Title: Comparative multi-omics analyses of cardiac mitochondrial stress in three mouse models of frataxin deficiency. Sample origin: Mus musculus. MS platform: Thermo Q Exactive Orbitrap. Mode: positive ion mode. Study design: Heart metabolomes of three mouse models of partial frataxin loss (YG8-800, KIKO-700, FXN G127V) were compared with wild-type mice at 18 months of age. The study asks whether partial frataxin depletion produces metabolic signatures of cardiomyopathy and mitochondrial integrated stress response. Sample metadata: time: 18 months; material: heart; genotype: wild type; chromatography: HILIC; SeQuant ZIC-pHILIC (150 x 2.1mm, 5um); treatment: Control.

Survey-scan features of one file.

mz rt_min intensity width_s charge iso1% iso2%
212.128 8.88 1.1e5 7 - - -
128.070 8.88 7.5e4 24 - - -
104.111 8.90 3.3e5 7 - - -
74.096 8.90 2.4e5 40 - - -
244.103 8.90 6.2e4 14 - - -
136.112 8.90 5.1e4 52 - - -
243.183 8.92 3.4e5 5 - - -
106.111 8.92 3.3e5 7 - - -
148.114 8.92 2.5e5 10 - - -
104.113 8.92 1.8e5 6 - - -
221.186 8.92 1.5e5 6 - - -
164.066 8.92 7.9e4 13 - - -
147.117 8.92 7.4e4 6 - - -
241.049 8.92 6.9e4 32 - - -
327.080 8.94 1.5e5 11 1 19 -
305.098 8.94 1.3e5 11 1 25 -
119.049 8.94 1.1e5 14 - - -
147.044 8.94 8.5e4 14 - - -
235.080 8.94 8.0e4 56 - - -
270.202 8.94 7.0e4 4 - - -
264.071 8.94 6.7e4 6 - - -
292.035 8.94 6.5e4 26 - - -
223.041 8.94 4.6e4 20 - - -
162.156 8.94 4.5e4 8 - - -
147.114 8.94 4.5e4 9 - - -
242.018 8.94 4.0e4 8 - - -
226.045 8.96 3.8e5 11 1 14 -
165.054 8.96 3.5e5 13 1 9 7
166.051 8.96 2.8e5 32 1 9 -
123.044 8.96 1.4e5 10 - - -
286.053 8.96 9.3e4 11 - - -
104.115 8.96 8.2e4 8 - - -
118.065 8.96 6.3e4 10 - - -
248.027 8.96 6.0e4 8 - - -
201.087 8.96 6.0e4 16 - - -
536.165 8.96 4.4e4 29 - - -
284.003 8.96 3.0e4 10 - - -
368.056 8.98 1.2e5 14 1 20 -
222.005 8.98 5.9e4 23 - - -
140.037 8.98 5.7e4 13 - - -
114.055 8.98 4.4e4 49 - - -
200.023 8.98 3.2e4 30 - - -
311.022 8.98 2.6e4 6 - - -
306.028 8.98 2.6e4 23 - - -
123.092 8.98 2.3e4 45 - - -
144.102 9.00 1.5e5 11 - - -
199.001 9.00 6.2e4 26 - - -
308.047 9.00 5.5e4 9 - - -
140.001 9.00 3.9e4 23 - - -
437.132 9.00 3.8e4 6 - - -
139.087 9.00 3.4e4 47 - - -
262.981 9.00 2.4e4 18 - - -
142.035 9.00 2.3e4 41 - - -
291.191 9.02 5.3e4 9 - - -
207.081 9.02 4.6e4 17 - - -
249.001 9.02 4.2e4 23 - - -
224.088 9.02 4.0e4 23 - - -
248.004 9.02 3.5e4 15 - - -
179.054 9.02 2.9e4 13 - - -
261.144 9.02 2.4e4 8 - - -
225.072 9.05 3.3e5 135 1 11 -
208.025 9.05 3.6e4 37 - - -
168.946 9.05 3.1e4 42 - - -
202.056 9.05 3.0e4 37 - - -
351.125 9.05 2.3e4 8 - - -
286.996 9.05 2.2e4 41 - - -
185.059 9.05 2.2e4 17 - - -
146.019 9.07 5.7e4 47 - - -
244.129 9.07 4.2e4 10 - - -
205.056 9.07 2.5e4 9 - - -
127.106 9.09 4.2e5 13 - - -
161.092 9.09 4.0e5 9 - - -
100.112 9.09 9.5e4 34 - - -
176.139 9.09 6.0e4 17 - - -
156.102 9.09 4.4e4 10 - - -
109.076 9.11 2.6e5 9 - - -
180.105 9.11 1.1e5 55 - - -
127.099 9.11 6.9e4 9 - - -
276.155 9.11 3.7e4 12 - - -
211.996 9.11 3.3e4 10 - - -
207.028 9.11 2.6e4 23 - - -
141.102 9.11 2.5e4 41 - - -
272.004 9.11 2.4e4 9 - - -
122.060 9.11 2.2e4 45 - - -
170.970 9.13 1.5e5 10 - - -
170.084 9.13 7.3e4 7 - - -
87.100 9.13 7.0e4 12 - - -
203.102 9.13 4.6e4 14 - - -
231.028 9.13 4.4e4 9 - - -
382.057 9.13 3.1e4 8 - - -
312.981 9.13 2.5e4 6 - - -
180.069 9.13 2.3e4 9 - - -
84.081 9.15 1.2e5 16 - - -
192.123 9.15 4.4e4 17 - - -
293.109 9.15 3.7e4 9 - - -
88.112 9.15 2.6e4 40 - - -
230.113 9.15 2.2e4 10 - - -
130.050 9.18 3.5e5 5 - - -
133.074 9.18 2.4e5 10 - - -
171.090 9.18 1.8e5 10 - - -
348.070 9.18 1.4e5 7 - - -
154.059 9.18 9.9e4 7 - - -
134.081 9.18 9.1e4 10 - - -
153.066 9.18 6.5e4 18 - - -
213.123 9.18 5.8e4 47 - - -
137.065 9.18 5.4e4 38 - - -
140.082 9.18 5.1e4 25 - - -
115.086 9.18 4.6e4 51 - - -
115.063 9.18 3.5e4 7 - - -
137.046 9.18 3.3e4 42 - - -
142.948 9.18 3.3e4 34 - - -
96.068 9.18 3.0e4 12 - - -
164.930 9.18 2.9e4 45 - - -
173.092 9.18 2.7e4 41 - - -
157.097 9.18 2.7e4 43 - - -
106.082 9.18 2.6e4 12 - - -
70.065 9.18 2.3e4 26 - - -
88.076 9.20 1.6e5 20 - - -
107.089 9.20 1.5e5 12 1 12 -
214.056 9.20 1.2e5 12 - - -
165.113 9.20 5.6e4 45 - - -
157.061 9.22 1.3e5 14 - - -
97.076 9.22 4.2e4 49 - - -
89.071 9.22 3.2e4 42 - - -
112.076 9.22 3.1e4 45 - - -
106.090 9.22 2.6e4 8 - - -
106.089 9.22 2.2e4 8 - - -
189.134 9.24 1.3e5 22 - - -
168.077 9.24 4.6e4 33 - - -
146.165 9.26 9.0e4 41 - - -
122.071 9.26 8.7e4 20 - - -
219.071 9.26 7.0e4 11 - - -
134.117 9.26 4.4e4 29 - - -
126.074 9.26 3.2e4 34 - - -
100.039 9.26 3.1e4 45 - - -
201.052 9.26 2.2e4 8 - - -
178.107 9.29 8.0e4 16 - - -
213.063 9.29 2.5e4 9 - - -
204.098 9.29 2.3e4 15 - - -
197.090 9.31 3.0e5 9 1 7 -
117.102 9.31 3.8e4 43 - - -
203.139 9.33 1.5e5 11 1 10 -
116.107 9.33 1.2e5 23 - - -
131.118 9.33 6.9e4 16 - - -
143.082 9.33 5.0e4 43 - - -
304.050 9.33 4.4e4 15 - - -
224.997 9.33 3.0e4 15 - - -
225.121 9.33 2.7e4 11 - - -
158.081 9.33 2.6e4 37 - - -
238.992 9.33 2.6e4 13 - - -
173.078 9.33 2.3e4 36 - - -
74.096 9.35 2.3e5 39 - - -
130.086 9.35 7.8e4 52 - - -
282.068 9.35 6.9e4 15 - - -
80.948 9.35 4.5e4 43 - - -
236.073 9.35 4.1e4 39 - - -
263.023 9.35 3.8e4 13 - - -
260.974 9.35 3.7e4 13 - - -
140.068 9.35 3.1e4 27 - - -
307.100 9.35 2.9e4 11 - - -
287.992 9.35 2.7e4 15 - - -
378.132 9.35 2.3e4 9 - - -
218.989 9.35 2.2e4 11 - - -
203.015 9.37 2.5e5 13 1 3 -
99.055 9.37 5.4e4 53 - - -
345.027 9.37 4.7e4 15 - - -
154.086 9.37 4.6e4 23 - - -
107.049 9.37 3.7e4 19 - - -
148.993 9.37 2.9e4 42 - - -
123.079 9.37 2.6e4 37 - - -
250.051 9.40 9.7e4 28 1 9 -
112.087 9.42 3.0e5 39 - - -
174.112 9.42 8.9e4 11 - - -
170.048 9.42 2.8e4 11 - - -
92.071 9.42 2.6e4 24 - - -
205.068 9.44 1.9e5 12 1 5 -
117.066 9.44 1.5e5 15 - - -
393.297 9.44 5.0e4 28 - - -
265.077 9.44 3.2e4 12 - - -
260.171 9.44 2.6e4 12 - - -
282.083 9.44 2.3e4 11 - - -
207.097 9.44 2.2e4 11 - - -
405.199 9.46 3.7e4 24 - - -
407.110 9.46 3.2e4 11 - - -
287.058 9.46 2.6e4 15 - - -
127.050 9.49 2.5e5 12 1 5 -
385.128 9.49 2.1e5 11 1 15 -
103.087 9.49 1.2e5 38 - - -
89.107 9.49 4.9e4 27 - - -
120.055 9.49 4.1e4 47 - - -
96.064 9.49 2.5e4 37 - - -
90.091 9.51 1.3e5 43 - - -
177.087 9.51 2.8e4 12 - - -
422.158 9.51 2.4e4 20 - - -
129.066 9.53 6.9e4 24 - - -
190.107 9.53 5.9e4 38 - - -
110.060 9.53 2.9e4 45 - - -
112.050 9.53 2.6e4 49 - - -
183.043 9.55 2.1e5 12 - - -
227.007 9.55 7.5e4 13 - - -
288.191 9.55 4.8e4 11 - - -
126.066 9.55 3.6e4 45 - - -
162.076 9.55 3.4e4 32 - - -
168.123 9.55 3.0e4 41 - - -
248.149 9.55 2.8e4 13 - - -
241.154 9.55 2.7e4 43 - - -
102.066 9.55 2.6e4 44 - - -
261.121 9.55 2.4e4 21 - - -
204.123 9.58 4.0e5 21 1 8 -
166.053 9.58 3.7e5 8 - - -
151.096 9.58 6.9e4 53 - - -
188.035 9.58 6.4e4 9 - - -
72.081 9.58 6.3e4 43 - - -
210.017 9.58 4.2e4 9 - - -
174.087 9.58 4.0e4 13 - - -
120.102 9.58 3.7e4 19 - - -
153.066 9.58 3.0e4 14 - - -
128.082 9.58 2.8e4 30 - - -
252.144 9.60 4.4e4 12 - - -
247.140 9.60 3.1e4 12 - - -
479.094 9.62 2.6e4 5 - - -
195.088 9.62 2.2e4 39 - - -
144.982 9.64 1.2e5 47 - - -
206.102 9.64 8.7e4 8 - - -
146.980 9.64 6.8e4 43 - - -
148.097 9.64 6.6e4 9 - - -
270.148 9.64 4.9e4 34 - - -
239.139 9.64 4.6e4 46 - - -
166.086 9.64 4.1e4 50 - - -
167.082 9.64 3.0e4 43 - - -
758.221 9.64 2.6e4 50 - - -
193.002 9.64 2.6e4 41 - - -
198.168 9.64 2.6e4 47 - - -
178.123 9.64 2.4e4 42 - - -
185.092 9.64 2.3e4 42 - - -
276.144 9.66 2.0e5 9 1 14 -
457.112 9.66 9.7e4 11 1 19 -
276.062 9.66 8.2e4 6 - - -
166.097 9.66 6.4e4 53 - - -
198.112 9.66 5.1e4 18 - - -
155.081 9.66 4.6e4 45 - - -
164.143 9.66 4.1e4 51 - - -
157.133 9.66 3.8e4 47 - - -
852.108 9.66 3.5e4 8 - - -
369.224 9.66 3.5e4 9 - - -
237.054 9.66 3.3e4 6 - - -
107.070 9.66 3.2e4 47 - - -
167.093 9.66 3.2e4 36 - - -
298.044 9.66 3.0e4 8 - - -
231.134 9.66 3.0e4 30 - - -
169.097 9.66 2.8e4 41 - - -
207.124 9.66 2.8e4 44 - - -
229.118 9.66 2.4e4 29 - - -
263.061 9.66 2.3e4 6 - - -
276.191 9.68 3.6e5 9 1 11 -
254.080 9.68 1.9e5 9 - - -
186.124 9.68 1.4e5 44 - - -
830.127 9.68 1.4e5 8 1 45 -
230.140 9.68 1.3e5 51 - - -
194.084 9.68 8.3e4 22 - - -
264.133 9.68 5.8e4 8 - - -
159.099 9.68 5.8e4 13 - - -
179.064 9.68 5.3e4 53 - - -
134.071 9.68 3.5e4 41 - - -
112.039 9.68 3.5e4 43 - - -
259.190 9.68 3.4e4 8 - - -
186.034 9.68 3.1e4 28 - - -
149.023 9.68 2.9e4 9 - - -
288.144 9.68 2.6e4 14 - - -
214.099 9.68 2.4e4 48 - - -
83.063 9.68 2.2e4 20 - - -
808.146 9.70 3.6e5 9 1 38 -
210.054 9.70 7.5e4 9 - - -
263.111 9.70 7.2e4 7 - - -
125.107 9.70 6.1e4 67 - - -
216.033 9.70 5.3e4 6 - - -
248.170 9.70 5.2e4 49 - - -
228.232 9.70 5.2e4 28 - - -
195.123 9.70 4.4e4 57 - - -
136.021 9.70 4.3e4 25 - - -
207.081 9.70 3.9e4 14 - - -
348.070 9.70 3.8e4 11 - - -
684.203 9.70 3.6e4 14 - - -
290.159 9.70 3.3e4 6 - - -
961.192 9.70 3.1e4 5 - - -
176.040 9.72 4.2e5 9 - - -
132.117 9.72 1.5e5 9 - - -
939.212 9.72 1.3e5 7 - - -
277.076 9.72 7.8e4 6 - - -
87.350 9.72 6.7e4 9 - - -
213.159 9.72 4.7e4 49 - - -
329.092 9.72 4.6e4 5 - - -
227.060 9.72 4.3e4 21 - - -
318.052 9.72 3.9e4 6 - - -
205.118 9.72 3.9e4 5 - - -
302.182 9.72 3.4e4 6 - - -
281.095 9.74 9.3e4 12 - - -
127.086 9.74 8.4e4 53 - - -
365.146 9.74 6.5e4 7 - - -
285.115 9.74 5.6e4 11 - - -
149.059 9.74 5.5e4 11 - - -
84.044 9.74 5.5e4 64 - - -
372.199 9.74 5.1e4 5 - - -
122.096 9.74 4.8e4 53 - - -
149.071 9.74 4.7e4 47 - - -
279.093 9.74 4.3e4 13 - - -
345.160 9.74 3.1e4 9 - - -
307.109 9.77 2.1e5 9 - - -
917.233 9.77 1.7e5 7 1 59 -
438.179 9.77 1.0e5 7 - - -
229.227 9.77 9.6e4 57 - - -
138.055 9.77 8.9e4 20 - - -
307.097 9.77 8.0e4 6 - - -
325.154 9.77 5.6e4 7 - - -
304.175 9.77 5.4e4 58 - - -
87.079 9.79 2.1e5 7 - - -
496.216 9.79 1.1e5 6 - - -
267.172 9.79 6.6e4 56 - - -
542.231 9.81 1.5e5 7 - - -
673.300 9.81 1.0e5 5 - - -
605.302 9.81 9.6e4 6 - - -
215.157 9.81 7.1e4 7 - - -
72.055 9.83 2.8e5 7 - - -
350.101 9.83 2.6e5 10 - - -
515.213 9.83 1.0e5 4 - - -
296.065 9.83 9.2e4 9 - - -
651.318 9.85 3.9e5 8 1 24 -
184.073 9.85 1.8e5 7 - - -
929.481 9.87 1.4e5 7 2 58 -
743.870 9.87 1.2e5 4 - - -
128.070 9.87 1.1e5 7 - - -
995.017 9.89 2.0e5 5 - - -
155.062 9.89 1.7e5 17 - - -
578.416 9.89 1.5e5 11 - - -
259.107 9.89 9.6e4 6 - - -
416.184 9.89 8.2e4 18 - - -
733.379 9.89 6.0e4 7 - - -
520.249 9.91 3.3e5 11 - - -
787.924 9.91 2.2e5 11 - - -
853.959 9.91 1.8e5 11 - - -
984.027 9.93 3.6e5 10 2 70 -
170.032 9.93 3.1e5 25 - - -
863.948 9.93 2.8e5 7 - - -
547.268 9.93 2.8e5 19 - - -
132.446 9.93 2.4e5 17 - - -
214.067 9.93 8.5e4 12 - - -
237.083 9.93 5.0e4 16 - - -
87.055 9.95 1.7e5 6 - - -
241.227 9.95 4.7e4 29 - - -
91.058 9.97 4.0e5 11 - - -
798.413 9.97 2.3e5 13 2 67 -
255.093 9.97 2.0e5 19 - - -
678.336 9.99 3.6e5 18 1 24 -
177.074 9.99 1.6e5 21 - - -
995.519 9.99 1.2e5 12 - - -
864.449 10.01 2.1e5 7 - - -
864.950 10.01 1.0e5 12 - - -
249.155 10.03 4.1e5 24 - - -
754.372 10.03 1.9e5 6 - - -
810.406 10.03 1.6e5 16 - - -
732.877 10.03 1.1e5 16 - - -
102.055 10.05 3.4e5 12 - - -
190.130 10.05 2.7e5 25 - - -
74.060 10.05 2.4e5 21 - - -
201.117 10.05 2.1e5 10 - - -
202.122 10.05 2.0e5 13 - - -
112.050 10.05 1.0e5 7 - - -
128.143 10.05 8.7e4 18 - - -
115.063 10.05 8.7e4 10 - - -
137.065 10.05 6.4e4 11 - - -
231.094 10.05 4.6e4 8 - - -
184.090 10.07 3.9e5 11 - - -
496.215 10.07 1.1e5 4 - - -
325.154 10.07 1.1e5 7 - - -
128.070 10.07 1.0e5 16 - - -
185.165 10.07 8.5e4 20 - - -
272.017 10.07 6.5e4 9 - - -
94.052 10.07 3.3e4 18 - - -
383.147 10.09 3.2e5 6 - - -
127.032 10.09 1.8e5 11 - - -
176.040 10.09 1.6e5 6 - - -
90.058 10.09 1.2e5 7 - - -
92.059 10.09 1.1e5 7 - - -
307.109 10.09 1.1e5 5 - - -
410.142 10.09 1.1e5 5 - - -
151.096 10.09 8.8e4 19 - - -
102.066 10.09 7.1e4 19 - - -
276.144 10.09 7.1e4 5 - - -
229.088 10.09 4.2e4 6 - - -
177.123 10.09 3.7e4 7 - - -
112.039 10.09 3.2e4 10 - - -
287.146 10.11 4.1e5 7 1 16 -
234.077 10.11 3.0e5 6 - - -
156.069 10.11 2.1e5 5 - - -
200.040 10.11 2.1e5 5 - - -
457.168 10.11 1.7e5 7 - - -
181.028 10.11 1.4e5 17 - - -
90.052 10.11 1.3e5 6 - - -
180.105 10.11 9.9e4 19 - - -
213.072 10.11 9.9e4 5 - - -
